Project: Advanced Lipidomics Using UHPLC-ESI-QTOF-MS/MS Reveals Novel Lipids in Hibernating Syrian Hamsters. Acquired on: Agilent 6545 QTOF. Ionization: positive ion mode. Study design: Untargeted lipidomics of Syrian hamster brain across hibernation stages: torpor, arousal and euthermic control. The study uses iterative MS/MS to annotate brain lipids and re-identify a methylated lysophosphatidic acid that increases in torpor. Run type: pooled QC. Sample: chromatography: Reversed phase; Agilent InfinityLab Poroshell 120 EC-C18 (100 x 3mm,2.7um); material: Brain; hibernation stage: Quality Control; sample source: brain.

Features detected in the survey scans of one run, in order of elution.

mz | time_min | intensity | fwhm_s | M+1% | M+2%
572.371 | 2.66 | 1.8e3 | 5 | 40 | -
476.373 | 2.66 | 1.2e3 | 5 | - | -
572.272 | 2.66 | 1.2e3 | 4 | - | -
361.284 | 2.66 | 1.1e3 | 6 | - | -
325.235 | 2.67 | 7.2e3 | 5 | 18 | -
316.321 | 2.67 | 3.6e3 | 9 | 22 | -
303.252 | 2.67 | 2.0e3 | 5 | - | -
341.209 | 2.67 | 1.8e3 | 5 | - | -
303.231 | 2.67 | 1.7e3 | 6 | - | -
513.359 | 2.67 | 1.2e3 | 5 | - | -
302.305 | 2.69 | 6.5e3 | 7 | 19 | -
352.321 | 2.69 | 5.3e3 | 5 | 26 | -
524.272 | 2.69 | 3.0e3 | 5 | 35 | -
638.401 | 2.69 | 2.2e3 | 5 | 32 | -
339.289 | 2.69 | 1.7e3 | 5 | - | -
462.294 | 2.69 | 1.5e3 | 7 | - | -
596.232 | 2.69 | 1.1e3 | 4 | - | -
319.283 | 2.69 | 1.1e3 | 7 | - | -
374.302 | 2.69 | 8.1e2 | 5 | - | -
520.240 | 2.69 | 7.3e2 | 4 | - | -
498.256 | 2.71 | 8.4e3 | 5 | 25 | -
502.290 | 2.71 | 6.3e3 | 5 | 23 | -
368.352 | 2.71 | 4.3e3 | 7 | 31 | -
436.281 | 2.71 | 1.8e3 | 8 | - | -
580.260 | 2.71 | 1.8e3 | 4 | - | -
618.215 | 2.71 | 1.4e3 | 4 | - | -
686.204 | 2.71 | 1.2e3 | 4 | - | -
319.263 | 2.71 | 1.2e3 | 9 | - | -
313.274 | 2.71 | 1.1e3 | 6 | - | -
540.244 | 2.71 | 8.8e2 | 4 | - | -
336.311 | 2.71 | 8.0e2 | 12 | - | -
430.342 | 2.72 | 4.9e3 | 4 | 35 | -
378.312 | 2.72 | 4.2e3 | 7 | 28 | -
372.289 | 2.72 | 3.0e3 | 5 | - | -
526.313 | 2.72 | 1.9e3 | 6 | 29 | -
589.327 | 2.72 | 1.3e3 | 8 | 50 | -
327.382 | 2.72 | 8.2e2 | 59 | - | -
329.159 | 2.72 | 7.8e2 | 44 | - | -
425.367 | 2.74 | 9.9e2 | 32 | - | -
327.232 | 2.76 | 3.8e3 | 5 | 19 | -
344.259 | 2.76 | 1.6e3 | 5 | - | -
389.255 | 2.76 | 1.4e3 | 7 | 88 | -
392.284 | 2.76 | 9.0e2 | 5 | - | -
626.340 | 2.77 | 6.0e3 | 5 | 31 | -
583.378 | 2.77 | 5.2e3 | 7 | 67 | -
275.258 | 2.77 | 1.1e3 | 8 | - | -
566.319 | 2.77 | 9.9e2 | 4 | - | -
467.322 | 2.77 | 9.8e2 | 5 | - | -
504.343 | 2.77 | 9.5e2 | 5 | - | -
732.285 | 2.77 | 9.2e2 | 5 | - | -
648.321 | 2.77 | 8.2e2 | 4 | - | -
470.387 | 2.77 | 7.9e2 | 10 | - | -
1165.744 | 2.77 | 7.3e2 | 7 | 67 | -
504.307 | 2.79 | 3.2e3 | 5 | - | -
370.271 | 2.79 | 2.4e3 | 5 | 35 | -
560.311 | 2.79 | 2.1e3 | 5 | - | -
664.295 | 2.79 | 1.7e3 | 5 | - | -
652.334 | 2.79 | 1.1e3 | 5 | - | -
586.326 | 2.79 | 1.1e3 | 6 | - | -
409.272 | 2.79 | 1.1e3 | 4 | - | -
629.314 | 2.79 | 1.1e3 | 4 | - | -
604.323 | 2.79 | 7.7e2 | 4 | - | -
324.290 | 2.81 | 3.7e3 | 5 | - | -
582.340 | 2.81 | 3.3e3 | 5 | - | -
382.342 | 2.81 | 2.9e3 | 5 | - | -
596.356 | 2.81 | 2.7e3 | 5 | 29 | -
365.289 | 2.81 | 1.0e3 | 4 | - | -
189.163 | 2.81 | 7.3e2 | 4 | - | -
333.243 | 2.82 | 3.1e3 | 5 | - | -
391.294 | 2.82 | 1.0e3 | 4 | - | -
347.267 | 2.82 | 7.9e2 | 8 | - | -
301.219 | 2.82 | 7.8e2 | 6 | - | -
192.138 | 2.82 | 7.6e2 | 95 | - | -
383.338 | 2.84 | 2.6e3 | 9 | 26 | -
610.334 | 2.84 | 1.2e3 | 5 | - | -
646.407 | 2.84 | 1.1e3 | 5 | - | -
414.358 | 2.84 | 9.4e2 | 7 | - | -
499.410 | 2.84 | 8.4e2 | 7 | - | -
396.394 | 2.84 | 8.1e2 | 4 | - | -
286.310 | 2.84 | 7.9e2 | 8 | - | -
343.296 | 2.86 | 5.5e3 | 6 | 23 | -
623.316 | 2.86 | 3.0e3 | 5 | - | -
325.286 | 2.86 | 2.7e3 | 9 | 24 | -
357.242 | 2.86 | 2.6e3 | 5 | 28 | -
415.294 | 2.86 | 1.6e3 | 4 | - | -
601.334 | 2.86 | 1.2e3 | 5 | - | -
566.260 | 2.86 | 1.2e3 | 5 | - | -
660.423 | 2.86 | 1.1e3 | 4 | - | -
645.297 | 2.86 | 9.7e2 | 4 | - | -
959.608 | 2.87 | 2.9e3 | 4 | - | -
606.275 | 2.87 | 2.8e3 | 6 | 26 | -
462.296 | 2.87 | 2.3e3 | 6 | - | -
538.361 | 2.87 | 1.9e3 | 5 | - | -
712.219 | 2.87 | 1.8e3 | 6 | 42 | -
644.231 | 2.87 | 1.7e3 | 6 | - | -
1003.573 | 2.87 | 1.6e3 | 4 | - | -
546.254 | 2.87 | 1.5e3 | 5 | - | -
981.590 | 2.87 | 1.4e3 | 4 | - | -
622.248 | 2.87 | 1.3e3 | 6 | - | -
518.262 | 2.87 | 1.0e3 | 5 | - | -
